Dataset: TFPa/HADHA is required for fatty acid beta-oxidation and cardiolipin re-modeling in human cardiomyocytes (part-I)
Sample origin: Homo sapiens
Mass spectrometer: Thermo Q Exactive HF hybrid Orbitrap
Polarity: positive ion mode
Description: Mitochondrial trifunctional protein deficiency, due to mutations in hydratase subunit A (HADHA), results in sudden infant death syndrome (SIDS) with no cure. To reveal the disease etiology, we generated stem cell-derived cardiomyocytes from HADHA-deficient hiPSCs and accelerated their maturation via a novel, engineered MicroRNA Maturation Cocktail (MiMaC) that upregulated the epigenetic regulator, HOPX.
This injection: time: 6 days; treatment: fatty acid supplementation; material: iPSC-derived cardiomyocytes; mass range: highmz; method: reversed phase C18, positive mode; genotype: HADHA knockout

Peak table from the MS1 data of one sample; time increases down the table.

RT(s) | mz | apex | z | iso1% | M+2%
199 | 1298.631 | 4.6e5 | - | - | -
200 | 1344.580 | 1.0e8 | 2 | 175 | -
200 | 1786.764 | 9.0e7 | 2 | 136 | -
200 | 1769.730 | 1.6e7 | 1 | 113 | 67
200 | 1856.829 | 9.0e6 | 1 | 118 | 77
200 | 1814.781 | 6.2e6 | 1 | 129 | 70
200 | 1800.767 | 3.8e6 | 2 | 221 | -
200 | 1870.844 | 2.1e6 | 1 | 131 | 83
200 | 1379.610 | 1.3e6 | 2 | 176 | -
200 | 1336.565 | 1.2e6 | 2 | 121 | -
200 | 1780.246 | 1.2e6 | 1 | 44 | -
200 | 1780.746 | 1.1e6 | - | - | -
200 | 1386.618 | 1.1e6 | 2 | 156 | -
200 | 1815.285 | 1.0e6 | 1 | 67 | 32
200 | 1805.752 | 9.9e5 | 1 | 16 | -
200 | 1821.798 | 7.0e5 | 2 | 192 | -
200 | 1828.798 | 6.7e5 | 2 | 191 | -
200 | 1842.816 | 6.0e5 | 1 | 146 | 81
200 | 1372.601 | 5.6e5 | 2 | 172 | -
200 | 1813.766 | 5.0e5 | - | - | -
201 | 1358.587 | 5.0e6 | 2 | 167 | -
201 | 1782.732 | 4.3e5 | 1 | 57 | -
201 | 1349.529 | 7.7e6 | 2 | 165 | -
201 | 1361.073 | 1.5e6 | 2 | 174 | -
202 | 1805.249 | 2.0e6 | 1 | 27 | -
202 | 1851.671 | 7.0e5 | 1 | 44 | 31
202 | 1297.627 | 6.8e5 | 1 | 85 | 36
202 | 1832.280 | 6.2e5 | - | - | -
202 | 1378.511 | 5.0e5 | 2 | 146 | -
202 | 1849.668 | 4.7e5 | 1 | 128 | -
202 | 1825.779 | 4.5e5 | - | - | -
234 | 1564.011 | 8.4e5 | 1 | 93 | 54
234 | 1585.993 | 7.5e5 | 1 | 89 | 73
234 | 1607.975 | 5.0e5 | 1 | 108 | 91
251 | 1666.897 | 7.1e5 | 1 | 62 | 25
251 | 1810.827 | 7.0e5 | 1 | 112 | 86
251 | 1687.878 | 6.0e5 | 1 | 105 | 61
251 | 1796.802 | 5.0e5 | 1 | 112 | 65
251 | 1754.767 | 4.5e7 | 1 | 117 | 69
251 | 1737.741 | 2.5e7 | 1 | 113 | 71
251 | 1759.718 | 2.2e7 | 1 | 121 | 74
251 | 1782.794 | 1.4e7 | 1 | 118 | 73
251 | 1347.736 | 1.0e7 | 1 | 88 | 40
251 | 1824.843 | 8.1e6 | 1 | 124 | 82
251 | 1838.858 | 2.9e6 | 1 | 128 | 78
251 | 1781.776 | 6.4e5 | - | - | -
252 | 1641.898 | 2.4e6 | 1 | 109 | 63
253 | 1546.058 | 2.4e6 | 1 | 84 | 50
253 | 1663.879 | 2.1e6 | 1 | 111 | 67
253 | 1563.085 | 5.1e5 | 1 | 89 | 38
253 | 1528.049 | 4.6e5 | 1 | 97 | 54
253 | 1337.732 | 7.4e5 | 1 | 81 | 41
254 | 1568.040 | 3.9e6 | 1 | 94 | 50
254 | 1590.022 | 1.7e6 | 1 | 94 | 64
254 | 1612.004 | 7.6e5 | 1 | 101 | 66
255 | 1265.735 | 7.5e5 | 1 | 69 | 29
256 | 1654.043 | 5.1e5 | 1 | 93 | 55
257 | 1740.043 | 8.9e5 | 1 | 101 | 58
257 | 1762.025 | 5.3e5 | 1 | 104 | 56
257 | 1718.063 | 5.2e5 | 1 | 94 | 53
260 | 1814.056 | 6.2e5 | 1 | 110 | 59
260 | 1742.058 | 4.8e5 | 1 | 100 | 71
260 | 1792.074 | 1.4e6 | 1 | 109 | 63
260 | 1770.092 | 1.0e6 | 1 | 101 | -
261 | 1227.758 | 2.5e6 | 1 | 69 | -
261 | 1460.070 | 7.5e5 | 1 | 92 | 43
261 | 1772.099 | 6.1e5 | - | - | -
262 | 1249.740 | 1.1e7 | 1 | 68 | 27
262 | 1229.765 | 7.2e5 | - | - | -
269 | 1586.119 | 9.5e5 | 1 | 93 | 42
269 | 1562.118 | 8.0e5 | 1 | 78 | 39
269 | 1536.103 | 7.5e5 | 1 | 92 | 45
269 | 1584.101 | 4.5e5 | 1 | 83 | -
269 | 1608.104 | 4.3e5 | 1 | 105 | 52
273 | 1586.117 | 6.8e5 | 1 | 99 | -
274 | 1564.135 | 2.3e6 | 1 | 97 | 49
274 | 1203.736 | 8.0e5 | 1 | 69 | 26
275 | 1579.094 | 1.2e6 | 1 | 95 | 51
275 | 1601.076 | 6.3e5 | 1 | 93 | 62
275 | 1557.114 | 8.6e5 | 1 | 97 | 49
275 | 1572.073 | 5.7e5 | 1 | 92 | 52
276 | 1500.098 | 3.5e6 | 1 | 93 | 48
276 | 1522.079 | 1.1e6 | 1 | 105 | 53
276 | 1538.114 | 9.2e5 | 1 | 88 | 45
276 | 1485.137 | 4.7e6 | 1 | 84 | 40
276 | 1478.115 | 2.2e6 | 1 | 90 | 42
276 | 1475.104 | 6.3e5 | 2 | 105 | -
277 | 1406.143 | 7.5e7 | 1 | 87 | 40
277 | 1459.121 | 2.3e7 | 1 | 88 | 44
277 | 1433.105 | 6.3e6 | 1 | 86 | 40
277 | 1512.099 | 2.4e6 | 1 | 90 | -
277 | 1453.132 | 1.4e6 | 1 | 78 | -
277 | 1467.091 | 1.2e6 | 1 | 103 | 62
277 | 1535.161 | 1.0e6 | 1 | 88 | 45
277 | 1439.155 | 6.7e5 | 1 | 87 | 47
277 | 1827.387 | 6.1e5 | 1 | 44 | 27
277 | 1826.888 | 5.6e5 | 1 | 91 | 42
277 | 1531.100 | 4.5e5 | 1 | 102 | 61
277 | 1464.121 | 4.4e5 | 2 | 126 | -
277 | 1441.070 | 4.3e5 | 1 | 110 | 60
278 | 1780.912 | 7.4e5 | - | - | -
278 | 1781.413 | 4.6e5 | - | - | -
279 | 1428.124 | 1.4e7 | 1 | 96 | 42
279 | 1481.101 | 2.9e6 | 1 | 87 | 49
279 | 1428.625 | 2.8e6 | 1 | 56 | 12
279 | 1447.121 | 1.2e6 | 1 | 96 | 53
279 | 1417.134 | 8.1e5 | 2 | 168 | -
279 | 1457.101 | 7.4e5 | 1 | 98 | -
279 | 1454.613 | 5.7e5 | 2 | 269 | -
279 | 1779.407 | 4.7e5 | 2 | 202 | -
279 | 1470.102 | 5.3e5 | 1 | 74 | 59
279 | 1457.607 | 5.1e5 | 2 | 142 | -
279 | 1459.600 | 4.6e5 | 1 | 49 | -
280 | 1507.121 | 7.3e5 | 1 | 86 | -
280 | 1489.076 | 6.6e5 | 1 | 76 | 61
281 | 1410.110 | 8.8e5 | 1 | 46 | -
281 | 1431.087 | 5.6e5 | 1 | 76 | -
282 | 1434.051 | 3.0e6 | 1 | 80 | 43
282 | 1462.086 | 2.8e6 | 1 | 87 | 41
282 | 1488.102 | 2.5e6 | 1 | 88 | 43
282 | 1512.099 | 2.1e6 | 1 | 84 | 106
282 | 1409.106 | 1.0e6 | - | - | -
282 | 1470.081 | 8.6e5 | 1 | 93 | 46
282 | 1484.065 | 7.3e5 | 1 | 94 | -
282 | 1510.081 | 7.2e5 | 1 | 78 | -
282 | 1534.079 | 5.5e5 | 1 | 90 | -
282 | 1492.019 | 5.3e5 | - | - | -
282 | 1446.054 | 4.7e5 | 1 | 91 | 46
282 | 1457.104 | 4.6e5 | 1 | 70 | -
282 | 1615.072 | 4.3e5 | 1 | 108 | 62
283 | 1412.071 | 1.7e7 | 1 | 84 | 39
283 | 1543.081 | 5.8e5 | 1 | 82 | 40
283 | 1593.098 | 5.4e5 | 1 | 92 | 43
284 | 1435.127 | 1.0e6 | 1 | 82 | 36
285 | 1696.074 | 7.5e5 | 1 | 89 | 50
285 | 1673.088 | 3.0e6 | 1 | 117 | 73
285 | 1672.085 | 4.5e5 | - | - | -
286 | 1723.103 | 1.6e6 | 1 | 147 | -
286 | 1438.085 | 1.1e6 | 1 | 88 | 39
286 | 1746.090 | 6.2e5 | 1 | 86 | 48
287 | 1641.086 | 1.0e6 | 1 | 99 | 55
287 | 1818.082 | 5.9e5 | 1 | 118 | 60
287 | 1498.122 | 4.3e5 | 1 | 84 | 45
288 | 1774.122 | 3.0e7 | 1 | 104 | 58
288 | 1619.109 | 7.6e6 | 1 | 97 | 51
288 | 1791.146 | 5.5e6 | 1 | 104 | 60
288 | 1796.101 | 3.8e6 | 1 | 103 | 58
288 | 1750.120 | 2.0e6 | 1 | 95 | 51
289 | 1669.125 | 2.3e7 | 1 | 100 | 54
289 | 1649.084 | 2.2e6 | 1 | 86 | 67
289 | 1800.127 | 6.6e5 | 1 | 103 | 59
290 | 1564.132 | 1.8e8 | 1 | 100 | 51
290 | 1514.115 | 8.0e7 | 1 | 95 | -
290 | 1464.099 | 9.2e6 | 1 | 90 | 45
290 | 1691.105 | 2.1e6 | 1 | 83 | 52
290 | 1544.081 | 1.2e6 | - | - | -
290 | 1564.893 | 1.1e6 | 1 | 54 | -
290 | 1574.150 | 6.6e5 | 1 | 98 | -
290 | 1570.149 | 5.3e5 | - | - | -
290 | 1514.342 | 4.6e5 | - | - | -
290 | 1609.064 | 9.6e5 | 1 | 124 | 87
290 | 1564.371 | 8.6e5 | 1 | 125 | -
291 | 1487.154 | 2.6e6 | 1 | 99 | 37
291 | 1695.137 | 9.8e5 | 1 | 91 | 66
291 | 1575.624 | 5.8e5 | 2 | 165 | -
291 | 1504.074 | 6.7e6 | 1 | 103 | -
291 | 1586.111 | 3.1e6 | 1 | 110 | 56
291 | 1454.056 | 1.7e6 | 1 | 104 | 49
291 | 1545.089 | 1.7e6 | - | - | -
291 | 1536.096 | 1.7e6 | 1 | 93 | -
291 | 1645.125 | 1.3e6 | - | - | -
291 | 1437.132 | 8.0e5 | 1 | 69 | 26
291 | 1527.059 | 6.1e5 | 1 | 68 | -
291 | 1550.612 | 5.8e5 | 1 | 64 | -
291 | 1496.077 | 4.7e5 | 1 | 104 | 61
292 | 1594.155 | 1.1e6 | - | - | -
292 | 1565.318 | 9.9e5 | - | - | -
293 | 1590.146 | 2.5e7 | 1 | 101 | 53
293 | 1530.087 | 2.5e6 | 1 | 130 | 98
293 | 1595.099 | 1.6e6 | - | - | -
293 | 1553.072 | 7.2e5 | 1 | 76 | -
293 | 1468.112 | 4.6e5 | - | - | -
293 | 1614.127 | 4.5e5 | - | - | -
293 | 1562.113 | 1.0e6 | 1 | 102 | -
294 | 1540.129 | 3.4e7 | 1 | 98 | -
294 | 1561.065 | 5.8e5 | - | - | -
294 | 1490.116 | 3.1e7 | 1 | 93 | 45
294 | 1616.162 | 1.1e7 | 1 | 103 | 48
294 | 1480.072 | 2.7e6 | 1 | 97 | 61
294 | 1557.110 | 2.2e6 | 1 | 65 | -
294 | 1512.094 | 6.5e5 | 1 | 95 | -
295 | 1621.123 | 3.1e6 | 1 | 74 | -
295 | 1646.133 | 2.3e6 | 1 | 95 | 54
295 | 1589.135 | 1.8e6 | - | - | -
295 | 1556.102 | 1.1e6 | - | - | -
295 | 1587.080 | 6.0e5 | - | - | -
295 | 1962.889 | 5.2e5 | 1 | 52 | -
295 | 1523.100 | 5.1e5 | - | - | -
295 | 1676.109 | 4.6e5 | 1 | 101 | 66
295 | 1566.146 | 1.1e8 | 1 | 100 | 51
295 | 1942.398 | 5.9e5 | - | - | -
295 | 1487.084 | 5.4e5 | - | - | -
295 | 1650.096 | 5.4e5 | - | - | -
295 | 1908.907 | 4.4e5 | - | - | -
296 | 1596.119 | 1.1e7 | 1 | 101 | 56
296 | 1506.091 | 9.7e6 | 1 | 140 | 88
296 | 1516.358 | 4.5e6 | 1 | 85 | 43
296 | 1570.105 | 3.8e6 | 1 | 138 | 80
296 | 1516.426 | 1.5e6 | 1 | 96 | 44
296 | 1516.490 | 9.0e5 | 1 | 97 | -
296 | 1563.618 | 6.7e5 | - | - | -
296 | 1551.116 | 6.1e5 | - | - | -
296 | 1935.896 | 5.1e5 | - | - | -
296 | 1942.885 | 5.1e5 | - | - | -
296 | 1516.133 | 5.1e8 | 1 | 92 | 47
296 | 1475.153 | 3.7e6 | 1 | 80 | 42
296 | 1515.904 | 3.3e6 | 1 | 101 | 55
296 | 1516.951 | 2.5e6 | 1 | 54 | -
296 | 1552.630 | 8.8e5 | 2 | 116 | -
296 | 1916.898 | 7.3e5 | 2 | 136 | -
296 | 1962.397 | 6.0e5 | - | - | -
296 | 1895.405 | 6.0e5 | 2 | 192 | -
296 | 1502.113 | 5.5e5 | - | - | -
296 | 1535.601 | 5.1e5 | 2 | 147 | -
296 | 1935.404 | 4.7e5 | - | - | -
296 | 1923.403 | 4.5e5 | - | - | -
297 | 1538.112 | 9.5e6 | 1 | 99 | -
297 | 1527.617 | 2.3e6 | 2 | 98 | -
297 | 1538.616 | 1.8e6 | 1 | 42 | 53
297 | 1448.070 | 1.2e6 | - | - | -
297 | 1619.094 | 6.4e5 | - | - | -
297 | 1943.404 | 5.8e5 | - | - | -
297 | 1450.081 | 5.1e5 | - | - | -
297 | 1905.892 | 5.1e5 | 2 | 243 | -
297 | 1975.386 | 4.8e5 | 1 | 117 | -
297 | 1913.877 | 4.4e5 | 1 | 145 | -
297 | 1586.083 | 4.4e5 | - | - | -
297 | 1546.102 | 4.7e6 | 1 | 107 | 71
297 | 1543.588 | 7.3e5 | 1 | 99 | 41
298 | 1255.788 | 4.3e6 | 1 | 67 | 23
298 | 1449.096 | 8.1e5 | - | - | -
298 | 1555.091 | 6.1e5 | - | - | -
298 | 1930.400 | 5.2e5 | 2 | 130 | -
298 | 1943.896 | 4.5e5 | - | - | -
298 | 1542.147 | 9.7e7 | 1 | 94 | 48
298 | 1498.085 | 8.8e6 | 1 | 96 | 48
298 | 1593.167 | 6.6e6 | 1 | 49 | -
298 | 1532.106 | 1.6e6 | 1 | 89 | 63
298 | 1277.770 | 8.8e5 | 1 | 72 | -
298 | 1579.067 | 8.6e5 | - | - | -
298 | 1551.615 | 7.8e5 | - | - | -
298 | 1553.632 | 7.8e5 | 1 | 53 | -
298 | 1564.626 | 5.6e5 | 1 | 78 | -
298 | 1626.097 | 5.1e5 | 1 | 143 | 65
298 | 1936.896 | 4.6e5 | 1 | 90 | -
298 | 1938.381 | 4.5e5 | - | - | -
299 | 1564.129 | 3.9e6 | 1 | 98 | -
299 | 1573.116 | 2.2e6 | - | - | -
299 | 1528.042 | 1.3e6 | 1 | 102 | 59
299 | 1623.140 | 1.2e6 | 1 | 54 | 21
299 | 1542.375 | 8.9e5 | - | - | -
299 | 1521.065 | 8.7e5 | 1 | 87 | 65
299 | 1478.122 | 7.3e5 | 1 | 76 | -
299 | 1581.104 | 4.9e5 | - | - | -
300 | 1578.052 | 5.3e5 | - | - | -
300 | 1568.163 | 8.9e7 | 1 | 99 | 50
300 | 1524.100 | 1.7e7 | 1 | 99 | 48
300 | 1590.145 | 4.0e6 | 1 | 95 | -
300 | 1546.076 | 2.8e6 | - | - | -
300 | 1480.036 | 2.8e6 | 1 | 77 | -
300 | 1618.183 | 2.7e6 | 1 | 97 | 56
300 | 1504.132 | 2.6e6 | 1 | 88 | 41
300 | 1559.126 | 8.7e5 | - | - | -
300 | 1568.394 | 8.1e5 | 1 | 91 | 42
300 | 1590.646 | 6.0e5 | 1 | 65 | -
300 | 1568.608 | 5.2e5 | 1 | 115 | -
300 | 1475.089 | 5.1e5 | - | - | -
300 | 1472.064 | 4.9e5 | 1 | 105 | -
300 | 1583.119 | 4.6e5 | - | - | -
300 | 1579.646 | 4.6e5 | 2 | 97 | -
302 | 1506.049 | 2.5e6 | 1 | 98 | 48
302 | 1673.159 | 1.2e6 | 1 | 84 | 49
302 | 1629.096 | 9.2e5 | 1 | 80 | 52
302 | 1582.108 | 4.8e5 | - | - | -
303 | 1655.112 | 3.0e6 | 1 | 101 | 56
303 | 1574.113 | 2.5e6 | 1 | 74 | -
303 | 1604.087 | 7.0e5 | 1 | 124 | -
303 | 1677.096 | 5.8e5 | 1 | 105 | 65
303 | 1456.037 | 4.7e5 | 1 | 88 | -
304 | 1532.071 | 2.0e7 | 1 | 98 | 49
304 | 1554.048 | 3.4e6 | 1 | 101 | -
304 | 1541.077 | 5.2e5 | - | - | -
305 | 1550.135 | 2.4e7 | 1 | 96 | 48
305 | 1482.053 | 3.8e6 | 1 | 90 | 46
305 | 1558.082 | 1.3e6 | 1 | 108 | -
305 | 1512.126 | 1.0e6 | - | - | -
305 | 1504.033 | 6.0e5 | 1 | 82 | -
305 | 1500.101 | 3.1e6 | 1 | 91 | 51
305 | 1572.087 | 2.3e6 | 1 | 105 | -
305 | 1530.152 | 2.0e6 | 1 | 94 | -
305 | 1514.056 | 1.8e6 | 1 | 86 | 30
306 | 1533.109 | 4.1e6 | - | - | -
306 | 1591.150 | 6.3e5 | - | - | -
306 | 1522.082 | 5.9e5 | 1 | 96 | -
306 | 1464.038 | 5.2e5 | 1 | 98 | 50
306 | 1561.138 | 4.3e5 | - | - | -
306 | 1580.081 | 1.8e6 | 1 | 95 | 56
307 | 1576.167 | 7.2e6 | 1 | 102 | -
307 | 1598.133 | 2.1e6 | 1 | 105 | 59
307 | 1559.144 | 2.0e6 | - | - | -
307 | 1530.061 | 1.2e6 | 1 | 97 | -
307 | 1562.073 | 1.2e6 | 1 | 106 | 52
307 | 1606.112 | 1.1e6 | 1 | 94 | 53
307 | 1209.783 | 1.0e6 | 1 | 65 | 27
307 | 1508.078 | 9.9e5 | 1 | 98 | 30
307 | 1603.082 | 5.4e5 | - | - | -
307 | 1621.107 | 5.2e5 | 1 | 96 | -
308 | 1628.110 | 2.8e6 | 1 | 94 | 54
308 | 1652.108 | 8.0e5 | 1 | 100 | 46
308 | 1235.799 | 5.6e5 | 1 | 66 | 33
308 | 1490.052 | 5.0e5 | 1 | 85 | 46
308 | 1458.052 | 4.6e5 | 1 | 76 | 43
309 | 1556.087 | 3.3e6 | 1 | 92 | 62
309 | 1595.183 | 2.6e6 | 1 | 51 | 19
309 | 1527.126 | 2.2e6 | - | - | -
309 | 1584.173 | 1.3e6 | 1 | 101 | 58
309 | 1588.084 | 5.7e5 | 1 | 115 | 62
309 | 1624.159 | 4.6e5 | 1 | 114 | 47
309 | 1602.183 | 2.6e6 | 1 | 97 | 53
309 | 1484.067 | 2.5e6 | 1 | 87 | 39
309 | 1535.136 | 1.9e6 | - | - | -
309 | 1620.199 | 1.3e6 | 1 | 104 | 52
309 | 1516.070 | 8.2e5 | 1 | 93 | 57
309 | 1578.075 | 5.0e5 | 1 | 103 | -
309 | 1506.056 | 4.9e5 | 1 | 89 | -
310 | 1553.167 | 4.0e6 | 1 | 52 | -
310 | 1578.179 | 3.9e6 | 1 | 90 | 45
310 | 1560.177 | 2.1e6 | 1 | 104 | -
310 | 1575.128 | 5.6e5 | - | - | -
311 | 1510.156 | 3.2e6 | 1 | 98 | 48
311 | 1536.175 | 4.0e6 | 1 | 92 | 48
311 | 1484.135 | 5.5e5 | 1 | 104 | -
312 | 1703.132 | 6.6e5 | 1 | 100 | 79
312 | 1486.155 | 5.9e5 | 1 | 73 | 35
312 | 1655.111 | 5.1e5 | 1 | 102 | -
313 | 1562.188 | 3.3e6 | 1 | 94 | 48
313 | 1778.154 | 7.9e5 | 1 | 112 | 59
313 | 1513.172 | 6.3e5 | 1 | 69 | -
313 | 1540.180 | 5.4e5 | - | - | -
313 | 1800.134 | 4.5e5 | 1 | 98 | 57
314 | 1499.191 | 3.3e6 | 1 | 92 | 51
314 | 1588.203 | 1.7e6 | 1 | 94 | 49
314 | 1473.172 | 1.4e6 | 1 | 92 | 75
314 | 1642.160 | 7.5e5 | 1 | 85 | 52
314 | 1525.204 | 6.0e6 | 1 | 94 | 47
314 | 1503.180 | 8.1e5 | 1 | 82 | -
314 | 1489.169 | 5.5e5 | 1 | 84 | 44
314 | 1484.191 | 5.2e5 | 1 | 94 | -
314 | 1523.191 | 4.6e5 | 1 | 89 | -
314 | 1449.169 | 4.5e5 | 1 | 88 | 48
314 | 1462.204 | 1.0e7 | 1 | 96 | 47
314 | 1604.199 | 1.8e6 | 1 | 102 | 56
314 | 1635.078 | 4.7e5 | 1 | 97 | 50
315 | 1515.184 | 6.5e6 | 1 | 87 | 44
315 | 1541.199 | 5.2e6 | 1 | 99 | 45
315 | 1613.099 | 3.9e6 | 1 | 98 | 53
315 | 1478.110 | 1.8e6 | 1 | 42 | 18
315 | 1620.190 | 1.6e6 | 1 | 100 | 52
315 | 1581.193 | 5.9e5 | 1 | 61 | 36
315 | 1490.060 | 5.5e5 | 1 | 87 | -
315 | 1496.111 | 5.1e5 | 1 | 111 | -
316 | 1455.126 | 2.3e7 | 1 | 93 | 45
316 | 1448.049 | 5.5e7 | 1 | 91 | 45
316 | 1508.104 | 1.4e7 | 1 | 96 | 48
316 | 1534.120 | 1.3e7 | 1 | 93 | 52
316 | 1594.178 | 3.7e6 | 1 | 105 | 53
316 | 1568.162 | 2.8e6 | 1 | 93 | -
316 | 1466.061 | 1.6e6 | 1 | 88 | -
316 | 1470.028 | 1.5e6 | 1 | 110 | 52
316 | 1492.110 | 1.4e6 | 1 | 99 | -
316 | 1538.069 | 9.9e5 | 1 | 112 | 70
316 | 1530.079 | 4.9e5 | 1 | 110 | -
317 | 1555.185 | 9.3e5 | 1 | 43 | -
317 | 1465.168 | 1.1e7 | 1 | 90 | 40
317 | 1528.168 | 2.5e6 | - | - | -
318 | 1458.090 | 6.1e7 | 1 | 91 | 44
318 | 1474.062 | 3.6e7 | 1 | 92 | 47
318 | 1518.148 | 2.0e7 | 1 | 99 | -
318 | 1544.161 | 1.5e7 | 1 | 95 | 51
318 | 1478.159 | 5.1e6 | 1 | 83 | 42
318 | 1564.093 | 4.7e6 | 1 | 87 | 47
318 | 1480.064 | 1.4e6 | 1 | 64 | -
318 | 1494.119 | 1.2e6 | - | - | -
318 | 1496.034 | 5.8e5 | 1 | 102 | 62
318 | 1496.129 | 4.5e5 | - | - | -
318 | 1589.104 | 4.4e5 | - | - | -
319 | 1574.131 | 2.6e6 | 1 | 106 | -
319 | 1469.301 | 2.5e6 | - | - | -
319 | 1468.344 | 1.7e6 | 1 | 94 | 43
319 | 1468.408 | 8.2e5 | - | - | -
